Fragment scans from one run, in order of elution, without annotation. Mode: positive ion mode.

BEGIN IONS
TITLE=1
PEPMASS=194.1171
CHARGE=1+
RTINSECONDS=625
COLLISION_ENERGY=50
58.0651 27
107.0490 20
135.0438 100
194.1168 52
END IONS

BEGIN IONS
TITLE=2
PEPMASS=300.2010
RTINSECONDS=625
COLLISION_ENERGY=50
53.1835 99
54.8822 83
58.2396 100
78.5584 79
END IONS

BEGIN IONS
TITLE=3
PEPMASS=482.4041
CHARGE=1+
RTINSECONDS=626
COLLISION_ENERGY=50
100.2969 85
142.0177 89
160.8679 83
178.6662 74
308.5232 91
421.9253 100
END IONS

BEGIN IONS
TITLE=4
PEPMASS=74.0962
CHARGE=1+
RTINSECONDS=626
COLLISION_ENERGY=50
46.0650 10
74.0963 100
END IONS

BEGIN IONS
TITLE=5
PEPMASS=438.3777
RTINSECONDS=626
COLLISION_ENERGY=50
52.3374 88
71.2366 58
79.6916 69
89.0597 100
369.3661 62
END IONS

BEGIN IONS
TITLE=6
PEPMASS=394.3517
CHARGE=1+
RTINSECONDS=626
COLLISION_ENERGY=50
80.1820 99
81.8538 87
252.9835 89
256.6608 91
365.3901 100
391.9694 90
END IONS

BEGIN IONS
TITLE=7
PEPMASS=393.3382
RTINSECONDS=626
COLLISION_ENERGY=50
55.3470 22
57.8194 22
94.4675 23
115.8667 23
134.4843 23
247.0652 24
322.2525 100
END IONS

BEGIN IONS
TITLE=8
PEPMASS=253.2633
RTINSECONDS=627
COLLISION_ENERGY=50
63.6144 40
111.1147 33
253.2644 100
END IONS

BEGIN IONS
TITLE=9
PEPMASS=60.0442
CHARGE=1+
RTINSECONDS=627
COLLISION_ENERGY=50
42.0337 3
43.0178 36
60.0443 100
END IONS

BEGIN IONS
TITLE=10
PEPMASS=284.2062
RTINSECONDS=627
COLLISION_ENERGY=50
53.6030 81
65.8740 100
83.3265 85
98.6516 81
102.0701 81
121.7156 92
END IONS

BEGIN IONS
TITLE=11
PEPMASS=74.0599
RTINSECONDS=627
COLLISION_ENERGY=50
46.0650 100
74.0599 5
END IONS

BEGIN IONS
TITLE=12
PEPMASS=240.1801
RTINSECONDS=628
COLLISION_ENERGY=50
54.9512 93
81.0561 88
89.0597 79
94.9755 100
END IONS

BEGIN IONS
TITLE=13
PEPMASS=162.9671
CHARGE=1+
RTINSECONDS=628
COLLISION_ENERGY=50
56.8177 100
57.6445 94
58.4605 96
65.5558 94
70.2545 89
END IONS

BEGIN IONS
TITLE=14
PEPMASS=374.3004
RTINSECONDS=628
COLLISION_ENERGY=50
56.9406 90
59.1540 84
59.7648 86
94.5693 100
116.6712 87
142.0995 90
239.5469 89
END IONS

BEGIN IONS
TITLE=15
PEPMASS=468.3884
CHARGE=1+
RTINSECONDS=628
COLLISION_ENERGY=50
68.9663 91
77.9609 88
79.8777 93
167.9618 100
END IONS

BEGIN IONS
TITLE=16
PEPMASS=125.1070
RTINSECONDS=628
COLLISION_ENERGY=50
73.5356 20
93.5432 17
125.1069 100
END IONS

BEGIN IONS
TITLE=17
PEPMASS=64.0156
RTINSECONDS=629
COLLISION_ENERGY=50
45.0573 100
60.4024 85
END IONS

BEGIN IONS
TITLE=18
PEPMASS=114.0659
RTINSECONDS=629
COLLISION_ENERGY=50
44.0494 100
70.0650 14
72.0807 60
114.0656 70
END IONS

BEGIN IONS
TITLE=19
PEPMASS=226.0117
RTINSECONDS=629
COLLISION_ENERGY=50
60.6357 100
64.4662 87
72.2821 95
111.6822 87
END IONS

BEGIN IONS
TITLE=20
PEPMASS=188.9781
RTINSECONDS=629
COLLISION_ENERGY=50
88.8123 87
134.5725 93
164.5772 96
179.8455 100
END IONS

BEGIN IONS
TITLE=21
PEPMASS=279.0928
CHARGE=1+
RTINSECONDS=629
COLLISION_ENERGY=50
58.9067 47
107.9557 61
233.2936 61
279.0928 100
END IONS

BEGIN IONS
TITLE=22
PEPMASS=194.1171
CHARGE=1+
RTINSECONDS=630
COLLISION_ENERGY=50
58.0651 28
82.9309 5
107.0495 18
135.0438 100
194.1184 51
END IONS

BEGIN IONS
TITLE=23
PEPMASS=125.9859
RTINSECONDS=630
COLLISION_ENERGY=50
56.5808 92
70.2826 89
82.4140 100
99.4671 77
108.0448 81
END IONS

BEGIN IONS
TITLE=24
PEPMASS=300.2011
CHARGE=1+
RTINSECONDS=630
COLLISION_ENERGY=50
60.2388 87
60.6320 89
69.7940 96
288.4634 100
END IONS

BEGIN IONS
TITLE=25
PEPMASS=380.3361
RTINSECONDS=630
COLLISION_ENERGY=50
55.1763 89
78.0763 100
94.1730 78
94.1806 86
END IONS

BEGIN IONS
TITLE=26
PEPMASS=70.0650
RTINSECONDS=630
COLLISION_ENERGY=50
45.9734 22
70.0651 100
END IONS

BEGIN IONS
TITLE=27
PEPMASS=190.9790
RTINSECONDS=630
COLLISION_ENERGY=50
67.1010 100
184.0517 94
184.2242 85
184.9281 77
END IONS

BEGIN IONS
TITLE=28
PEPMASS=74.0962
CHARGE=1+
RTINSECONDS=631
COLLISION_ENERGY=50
46.0651 10
74.0964 100
END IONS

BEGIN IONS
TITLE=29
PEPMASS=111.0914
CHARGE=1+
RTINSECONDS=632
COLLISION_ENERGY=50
70.0650 23
111.0916 100
END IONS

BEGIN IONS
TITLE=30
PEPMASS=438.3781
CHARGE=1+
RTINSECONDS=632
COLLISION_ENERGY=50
69.9620 94
89.0596 98
161.0063 86
210.1364 93
266.9790 100
END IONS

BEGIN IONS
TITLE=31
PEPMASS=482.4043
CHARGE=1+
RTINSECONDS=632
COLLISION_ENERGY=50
62.7883 86
89.0597 98
96.4793 100
119.7046 94
132.0850 84
166.0035 84
END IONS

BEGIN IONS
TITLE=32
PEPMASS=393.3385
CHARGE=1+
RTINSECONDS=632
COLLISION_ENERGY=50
71.0329 21
175.9850 20
250.1546 23
322.2516 100
END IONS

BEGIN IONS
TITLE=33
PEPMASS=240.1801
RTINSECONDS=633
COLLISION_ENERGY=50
71.0170 78
77.1741 100
106.9400 97
END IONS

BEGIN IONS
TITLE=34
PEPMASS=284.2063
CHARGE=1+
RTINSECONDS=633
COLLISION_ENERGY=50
52.8617 79
54.9341 100
127.8967 91
154.1640 76
END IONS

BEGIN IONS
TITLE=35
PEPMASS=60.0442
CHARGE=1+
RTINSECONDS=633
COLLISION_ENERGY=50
43.0178 33
60.0443 100
END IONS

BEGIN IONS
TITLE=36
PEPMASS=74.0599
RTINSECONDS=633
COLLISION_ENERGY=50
46.0650 100
74.0601 6
END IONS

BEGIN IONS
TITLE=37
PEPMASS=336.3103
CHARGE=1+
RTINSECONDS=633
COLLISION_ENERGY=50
50.9663 92
54.0090 96
166.8483 98
174.8995 100
250.0152 95
END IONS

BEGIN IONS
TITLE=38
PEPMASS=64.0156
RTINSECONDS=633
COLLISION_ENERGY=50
41.6178 100
END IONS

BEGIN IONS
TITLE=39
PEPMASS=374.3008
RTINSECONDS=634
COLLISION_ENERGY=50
71.8157 80
74.4998 68
91.4181 86
95.4101 71
151.3476 73
176.3129 76
268.9813 71
295.4049 100
END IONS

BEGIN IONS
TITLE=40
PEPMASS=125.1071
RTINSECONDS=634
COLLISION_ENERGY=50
47.4269 14
52.6819 12
73.4371 13
74.5833 13
106.6638 13
107.0604 15
107.7219 13
125.1073 100
END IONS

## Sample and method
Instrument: Thermo Orbitrap Exploris 240
Run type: blank
Study: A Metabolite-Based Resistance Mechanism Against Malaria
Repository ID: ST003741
